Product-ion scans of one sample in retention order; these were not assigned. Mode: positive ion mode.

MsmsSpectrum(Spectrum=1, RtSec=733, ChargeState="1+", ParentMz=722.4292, peaks=[(177.066, 73), (184.068, 111), (279.172, 48), (291.265, 45), (353.146, 105), (368.932, 83), (386.969, 52), (410.958, 44), (418.421, 54), (471.105, 262), (472.329, 73), (486.313, 84), (548.185, 51), (560.416, 121), (594.275, 60), (602.473, 58), (606.613, 91), (619.181, 102), (621.350, 296), (622.218, 65), (623.295, 145), (624.460, 154), (625.367, 79), (637.393, 227), (643.006, 60), (646.468, 48), (659.262, 236), (660.299, 130), (661.349, 83), (662.456, 108), (663.776, 96), (667.443, 89), (677.276, 251), (684.210, 48), (704.490, 301), (705.407, 999)])

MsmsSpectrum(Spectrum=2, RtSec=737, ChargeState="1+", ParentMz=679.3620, peaks=[(210.189, 87), (249.266, 256), (563.017, 276), (621.742, 58), (635.159, 90), (661.499, 64), (662.484, 999), (663.120, 102)])

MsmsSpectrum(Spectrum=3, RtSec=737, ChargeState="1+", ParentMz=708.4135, peaks=[(425.492, 87), (554.364, 51), (565.344, 81), (621.314, 999), (622.365, 136), (623.457, 67), (643.217, 63), (672.702, 100)])

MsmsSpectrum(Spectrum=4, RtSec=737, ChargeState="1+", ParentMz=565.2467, peaks=[(271.112, 106), (279.007, 58), (335.094, 178), (453.061, 51), (509.077, 999)])

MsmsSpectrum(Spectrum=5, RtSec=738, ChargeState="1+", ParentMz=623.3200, peaks=[(147.117, 50), (148.121, 28), (189.164, 27), (244.998, 52), (295.110, 28), (296.113, 20), (321.029, 24), (377.091, 43), (378.095, 38), (433.154, 268), (434.157, 416), (435.160, 107), (566.253, 18), (623.317, 999)])

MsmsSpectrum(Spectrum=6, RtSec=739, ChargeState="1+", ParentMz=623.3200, peaks=[(241.167, 48), (242.204, 56), (243.190, 41), (271.250, 83), (272.214, 121), (273.240, 66), (279.129, 52), (280.121, 61), (335.168, 86), (336.215, 127), (337.195, 102), (377.127, 52), (378.152, 58), (433.166, 319), (434.181, 452), (435.174, 75), (454.163, 54), (455.130, 40), (509.172, 47), (510.202, 278), (511.210, 378), (565.335, 61), (566.276, 463), (567.261, 999), (623.322, 183)])

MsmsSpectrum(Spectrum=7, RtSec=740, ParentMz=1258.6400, peaks=[(638.431, 492), (660.306, 245), (701.899, 431), (758.960, 712), (931.256, 675), (975.718, 115), (1020.554, 525), (1122.896, 226), (1133.964, 378), (1156.620, 285), (1160.878, 597), (1173.179, 646), (1174.052, 345), (1195.383, 373), (1196.081, 100), (1227.146, 560), (1229.318, 637), (1240.078, 999), (1241.719, 850)])

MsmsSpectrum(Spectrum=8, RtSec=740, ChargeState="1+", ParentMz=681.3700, peaks=[(250.253, 100), (262.253, 999), (263.257, 236), (280.262, 84), (509.175, 44), (544.378, 55)])

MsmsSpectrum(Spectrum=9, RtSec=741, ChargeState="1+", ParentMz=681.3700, peaks=[(262.235, 947), (263.276, 188), (499.852, 64), (500.488, 999), (501.546, 444), (503.543, 56), (518.550, 425), (519.575, 229), (596.111, 162), (599.477, 42), (617.444, 133), (618.519, 231), (621.568, 210), (622.305, 274), (663.571, 180), (664.376, 51), (672.833, 45)])

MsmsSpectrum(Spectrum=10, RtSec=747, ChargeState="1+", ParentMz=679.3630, peaks=[(247.170, 54), (291.274, 43), (343.194, 118), (362.166, 45), (380.801, 88), (395.206, 161), (403.109, 55), (425.125, 113), (470.335, 83), (508.866, 46), (517.104, 84), (543.148, 43), (594.269, 86), (595.148, 65), (605.309, 112), (606.708, 43), (615.959, 103), (618.714, 202), (621.139, 312), (621.761, 99), (623.254, 241), (637.291, 125), (641.394, 79), (643.509, 111), (644.459, 43), (646.423, 69), (649.610, 150), (659.419, 146), (660.350, 45), (661.574, 700), (662.443, 999), (667.711, 56)])

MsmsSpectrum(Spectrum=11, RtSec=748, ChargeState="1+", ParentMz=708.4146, peaks=[(302.054, 42), (327.230, 47), (413.272, 66), (417.212, 46), (429.850, 41), (463.398, 79), (468.109, 66), (522.001, 43), (538.906, 124), (610.472, 77), (620.081, 118), (621.292, 999), (622.340, 83), (623.322, 536), (624.035, 147), (626.198, 67), (632.230, 61), (637.802, 55), (640.993, 66), (645.165, 100), (645.868, 41), (648.616, 198), (650.407, 73), (651.413, 81), (652.376, 74), (664.736, 76), (667.785, 62), (672.092, 113), (673.398, 53), (677.715, 41), (678.406, 60), (689.786, 193), (690.639, 200), (691.436, 539), (699.181, 49)])

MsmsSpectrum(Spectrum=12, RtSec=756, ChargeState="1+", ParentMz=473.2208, peaks=[(117.010, 84), (147.021, 179), (147.117, 43), (165.031, 147), (210.992, 65), (229.003, 102), (305.034, 64), (305.130, 86), (361.097, 146), (361.193, 999), (417.159, 691), (417.256, 410), (473.222, 689)])

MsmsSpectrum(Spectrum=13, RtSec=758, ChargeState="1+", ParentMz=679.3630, peaks=[(296.939, 56), (335.349, 40), (381.086, 123), (450.405, 41), (509.068, 100), (521.481, 41), (529.374, 41), (530.523, 61), (535.303, 113), (594.000, 175), (605.499, 79), (616.490, 41), (618.497, 48), (619.406, 237), (621.088, 148), (622.360, 82), (623.466, 133), (644.746, 44), (661.455, 599), (662.463, 999)])

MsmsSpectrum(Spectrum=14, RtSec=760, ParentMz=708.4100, peaks=[(227.120, 94), (233.181, 146), (302.046, 148), (346.399, 116), (359.126, 92), (446.104, 101), (499.531, 101), (534.646, 105), (538.879, 95), (549.545, 260), (591.324, 224), (610.677, 100), (618.518, 156), (619.469, 179), (621.306, 954), (622.584, 539), (623.255, 999), (624.000, 248), (632.288, 103), (633.653, 145), (634.724, 103), (645.229, 451), (647.804, 428), (648.437, 347), (649.285, 137), (650.243, 144), (662.531, 143), (663.621, 286), (664.804, 263), (666.840, 306), (672.422, 235), (689.694, 464), (690.595, 715), (691.430, 750), (698.812, 107), (699.447, 113)])

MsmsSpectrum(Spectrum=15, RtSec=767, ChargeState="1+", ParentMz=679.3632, peaks=[(429.355, 42), (491.258, 53), (533.666, 54), (549.310, 58), (559.113, 63), (567.397, 65), (581.427, 57), (593.913, 152), (594.559, 94), (616.256, 71), (619.284, 124), (620.379, 41), (621.259, 192), (623.352, 94), (629.744, 46), (643.388, 71), (656.914, 63), (661.448, 671), (662.546, 999), (670.423, 44)])

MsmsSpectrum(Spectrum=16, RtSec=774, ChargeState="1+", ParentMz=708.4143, peaks=[(280.244, 127), (429.007, 155), (435.342, 167), (437.207, 694), (467.531, 138), (516.457, 128), (519.351, 199), (536.665, 130), (549.546, 207), (572.006, 121), (573.376, 155), (577.832, 139), (593.951, 171), (604.731, 162), (609.611, 261), (619.247, 155), (621.406, 491), (623.310, 686), (624.180, 173), (635.597, 126), (645.819, 233), (647.328, 332), (648.426, 466), (649.297, 314), (650.540, 353), (662.771, 156), (663.476, 239), (665.445, 237), (672.642, 124), (673.516, 169), (682.037, 256), (689.846, 447), (690.661, 746), (691.429, 999), (699.285, 313), (708.416, 793)])

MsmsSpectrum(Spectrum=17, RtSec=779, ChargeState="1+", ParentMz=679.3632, peaks=[(335.339, 47), (336.354, 55), (353.263, 64), (380.897, 62), (535.346, 45), (594.128, 151), (595.052, 89), (619.241, 368), (621.214, 174), (623.409, 57), (660.538, 68), (661.513, 604), (662.512, 999)])

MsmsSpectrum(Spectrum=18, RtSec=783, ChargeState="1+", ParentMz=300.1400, peaks=[(81.028, 90), (125.109, 72), (128.041, 45), (136.941, 64), (170.104, 127), (171.068, 69), (200.047, 46), (212.157, 116), (222.113, 167), (240.055, 254), (255.230, 62), (264.323, 90), (265.189, 72), (272.126, 52), (282.153, 999), (283.215, 750)])

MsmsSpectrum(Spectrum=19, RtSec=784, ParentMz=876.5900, peaks=[(357.273, 63), (508.026, 63), (547.348, 62), (573.346, 61), (575.663, 63), (577.381, 276), (578.733, 107), (603.439, 189), (616.489, 74), (659.337, 57), (668.444, 57), (710.315, 80), (713.309, 57), (733.956, 58), (738.663, 82), (740.963, 110), (746.154, 114), (756.543, 72), (760.528, 95), (778.454, 109), (791.526, 999), (813.339, 128), (815.788, 84), (816.647, 240), (817.456, 78), (818.132, 92), (833.957, 60), (838.360, 93), (840.182, 96), (841.461, 166), (856.450, 159), (857.908, 361), (858.762, 405), (859.497, 721), (860.107, 77), (861.957, 67)])

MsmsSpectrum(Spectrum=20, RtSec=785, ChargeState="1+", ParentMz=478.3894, peaks=[(151.152, 70), (168.072, 100), (241.183, 120), (293.325, 55), (297.302, 72), (343.127, 66), (347.228, 118), (348.014, 72), (349.201, 281), (357.102, 84), (359.236, 110), (371.785, 46), (391.289, 350), (392.994, 197), (394.155, 65), (403.368, 71), (405.297, 49), (415.284, 114), (417.353, 83), (418.180, 85), (419.193, 226), (420.180, 91), (421.066, 122), (436.407, 71), (437.091, 78), (443.409, 48), (451.322, 54), (460.350, 999), (461.263, 499)])

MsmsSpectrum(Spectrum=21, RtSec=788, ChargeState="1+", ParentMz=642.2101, peaks=[(223.063, 181), (237.080, 468), (281.050, 204), (285.010, 221), (299.065, 110), (328.835, 165), (341.021, 140), (355.071, 999), (359.033, 141), (443.119, 66), (445.217, 79), (550.874, 100), (557.531, 95)])

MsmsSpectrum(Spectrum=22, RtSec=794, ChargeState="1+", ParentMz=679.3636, peaks=[(279.165, 41), (441.347, 42), (559.247, 57), (594.005, 224), (595.018, 80), (597.289, 47), (605.298, 79), (618.611, 116), (619.374, 223), (620.727, 102), (621.479, 171), (623.416, 62), (631.225, 49), (643.811, 64), (660.682, 141), (661.419, 798), (662.386, 999)])

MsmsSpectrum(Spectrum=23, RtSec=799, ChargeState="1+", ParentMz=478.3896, peaks=[(167.899, 115), (193.099, 42), (241.096, 59), (279.044, 63), (297.196, 128), (337.316, 59), (347.298, 57), (349.075, 115), (357.082, 89), (358.021, 42), (391.210, 217), (393.004, 189), (394.031, 89), (403.225, 78), (405.279, 133), (418.040, 88), (419.133, 147), (420.192, 81), (434.053, 53), (437.092, 53), (442.374, 50), (443.391, 51), (460.128, 999), (461.228, 471), (462.157, 69), (462.890, 43), (467.722, 133)])

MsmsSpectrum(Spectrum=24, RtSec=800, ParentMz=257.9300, peaks=[(68.988, 55), (103.082, 91), (105.032, 130), (107.115, 127), (109.921, 96), (113.074, 162), (128.122, 107), (135.132, 221), (142.069, 72), (142.858, 104), (148.105, 57), (155.165, 102), (159.096, 241), (163.140, 99), (165.050, 420), (168.026, 80), (171.204, 116), (183.101, 284), (187.047, 156), (188.129, 46), (192.056, 66), (193.098, 191), (194.991, 443), (197.205, 306), (198.212, 170), (201.088, 121), (202.202, 157), (209.082, 149), (210.773, 239), (212.183, 467), (215.149, 261), (216.245, 999), (223.252, 180), (225.244, 264), (236.097, 440)])

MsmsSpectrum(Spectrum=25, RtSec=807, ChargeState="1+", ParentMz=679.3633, peaks=[(349.257, 51), (503.537, 42), (554.430, 67), (560.847, 76), (593.368, 55), (594.256, 181), (616.284, 51), (618.099, 75), (619.424, 167), (621.087, 149), (623.457, 115), (635.356, 73), (643.505, 64), (645.411, 44), (652.813, 49), (661.252, 428), (662.411, 999)])

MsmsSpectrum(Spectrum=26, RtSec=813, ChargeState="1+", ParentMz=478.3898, peaks=[(167.936, 104), (241.159, 46), (293.331, 45), (297.260, 87), (343.178, 84), (349.344, 44), (357.097, 77), (358.097, 93), (391.197, 221), (392.999, 140), (394.042, 41), (403.308, 47), (404.325, 48), (405.243, 87), (415.065, 46), (418.209, 152), (419.225, 219), (420.422, 61), (432.493, 59), (433.816, 112), (437.133, 49), (446.274, 60), (455.465, 43), (460.288, 999), (461.281, 527)])

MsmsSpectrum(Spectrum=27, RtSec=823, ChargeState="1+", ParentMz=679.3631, peaks=[(184.120, 45), (291.260, 44), (361.241, 50), (594.393, 118), (615.906, 58), (618.790, 102), (620.740, 70), (621.500, 66), (623.349, 62), (643.368, 90), (660.541, 94), (661.506, 670), (662.458, 999)])

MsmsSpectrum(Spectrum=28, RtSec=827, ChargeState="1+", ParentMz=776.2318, peaks=[(149.045, 152), (184.073, 320), (223.064, 185), (225.044, 109), (266.999, 123), (281.051, 364), (285.010, 310), (299.062, 249), (341.018, 343), (355.070, 999), (359.029, 296), (371.100, 56), (415.037, 71), (429.088, 95)])

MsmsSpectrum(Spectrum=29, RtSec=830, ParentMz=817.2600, peaks=[(282.966, 999), (296.921, 58), (371.223, 92), (470.224, 61), (479.958, 61), (482.087, 49), (535.415, 320), (557.421, 245), (575.836, 212), (580.478, 55), (582.245, 59), (645.514, 89), (687.995, 42), (732.094, 56), (799.537, 320), (800.730, 66), (805.398, 101)])

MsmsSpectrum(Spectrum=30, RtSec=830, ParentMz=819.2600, peaks=[(283.032, 999), (284.956, 214), (313.173, 121), (352.982, 94), (367.207, 124), (387.344, 123), (478.816, 151), (492.165, 109), (519.045, 144), (520.531, 109), (527.261, 77), (536.539, 176), (537.522, 222), (545.326, 94), (558.387, 414), (559.340, 167), (578.506, 129), (597.014, 285), (632.542, 148), (635.188, 132), (646.587, 268), (652.623, 105), (697.795, 418), (714.933, 112), (718.967, 257), (724.068, 161), (734.144, 140), (738.615, 91), (746.566, 120), (756.365, 74), (758.319, 147), (759.324, 252), (776.021, 127), (793.270, 124), (801.687, 209), (802.349, 83)])

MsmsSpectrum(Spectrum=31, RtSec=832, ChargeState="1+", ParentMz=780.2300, peaks=[(281.019, 67), (281.929, 103), (283.017, 132), (296.876, 46), (297.932, 47), (299.009, 46), (300.184, 81), (301.024, 53), (354.949, 47), (356.933, 183), (359.062, 93), (372.012, 76), (373.018, 121), (374.064, 45), (375.013, 67), (429.085, 64), (430.025, 83), (431.089, 114), (432.102, 169), (433.005, 127), (447.093, 115), (448.020, 60), (449.048, 56), (505.038, 211), (506.060, 173), (506.943, 244), (520.978, 45), (523.118, 66), (695.266, 51), (743.573, 85), (744.929, 999)])

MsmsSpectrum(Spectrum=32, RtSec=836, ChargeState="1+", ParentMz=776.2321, peaks=[(149.045, 148), (184.073, 566), (185.077, 42), (223.064, 223), (225.043, 101), (266.999, 120), (281.051, 292), (285.010, 247), (299.063, 241), (341.018, 326), (355.070, 999), (359.028, 235), (415.037, 46), (429.090, 115), (439.283, 72), (726.955, 41)])

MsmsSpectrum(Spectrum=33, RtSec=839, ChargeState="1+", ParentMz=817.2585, peaks=[(184.073, 402), (219.175, 321), (265.009, 41), (283.019, 999), (512.448, 41), (535.471, 229)])

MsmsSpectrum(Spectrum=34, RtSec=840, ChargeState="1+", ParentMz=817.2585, peaks=[(183.946, 111), (219.079, 371), (282.942, 483), (478.323, 45), (479.341, 89), (496.280, 273), (497.290, 178), (526.163, 106), (535.477, 160), (557.390, 151), (575.401, 50), (688.431, 65), (695.522, 65), (697.459, 144), (742.762, 75), (744.271, 999), (781.384, 48), (798.488, 90), (799.565, 216), (800.605, 145)])

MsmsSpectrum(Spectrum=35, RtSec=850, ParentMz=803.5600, peaks=[(184.074, 130), (219.175, 999), (220.178, 818), (221.181, 176)])

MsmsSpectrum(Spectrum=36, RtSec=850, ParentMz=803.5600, peaks=[(203.055, 62), (204.060, 49), (219.091, 999), (220.078, 702), (221.080, 172), (730.324, 79), (784.732, 43), (785.790, 132), (786.442, 236)])

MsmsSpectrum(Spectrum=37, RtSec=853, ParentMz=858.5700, peaks=[(199.027, 80), (219.157, 153), (220.164, 104), (422.111, 510), (512.443, 108), (532.229, 140), (554.535, 102), (570.134, 162), (600.371, 69), (603.649, 166), (604.298, 111), (625.336, 157), (639.144, 116), (640.239, 999), (673.491, 770), (684.987, 82), (685.957, 87), (698.791, 87), (701.188, 74), (737.358, 88), (760.601, 154), (771.446, 75), (773.348, 413), (774.484, 103), (798.279, 282), (799.509, 153), (800.573, 127), (806.424, 94), (810.093, 91), (822.415, 202), (823.376, 112), (824.603, 74), (826.871, 119), (840.203, 276), (840.822, 201), (852.147, 163)])

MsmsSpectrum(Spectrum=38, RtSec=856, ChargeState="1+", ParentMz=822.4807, peaks=[(548.188, 86), (604.252, 369), (762.555, 54), (763.534, 77), (766.353, 999), (804.535, 119)])

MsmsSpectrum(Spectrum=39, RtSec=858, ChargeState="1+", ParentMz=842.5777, peaks=[(356.320, 357), (536.742, 59), (561.497, 200), (657.026, 221), (701.411, 189), (723.675, 235), (739.189, 306), (740.435, 248), (744.468, 145), (755.626, 126), (757.517, 999), (783.437, 44), (784.405, 53), (796.610, 198), (805.930, 211), (824.859, 90)])

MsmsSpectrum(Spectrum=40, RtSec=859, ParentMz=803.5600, peaks=[(203.044, 59), (204.156, 60), (219.113, 999), (220.124, 738), (221.097, 184), (413.301, 52), (730.433, 64), (785.263, 90), (786.447, 335)])

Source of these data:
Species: Homo sapiens
Mass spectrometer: LTQ Velos ETD
Material: blood plasma
Clinical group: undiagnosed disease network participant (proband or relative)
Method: LC-MS/MS lipidomics positive mode
Study: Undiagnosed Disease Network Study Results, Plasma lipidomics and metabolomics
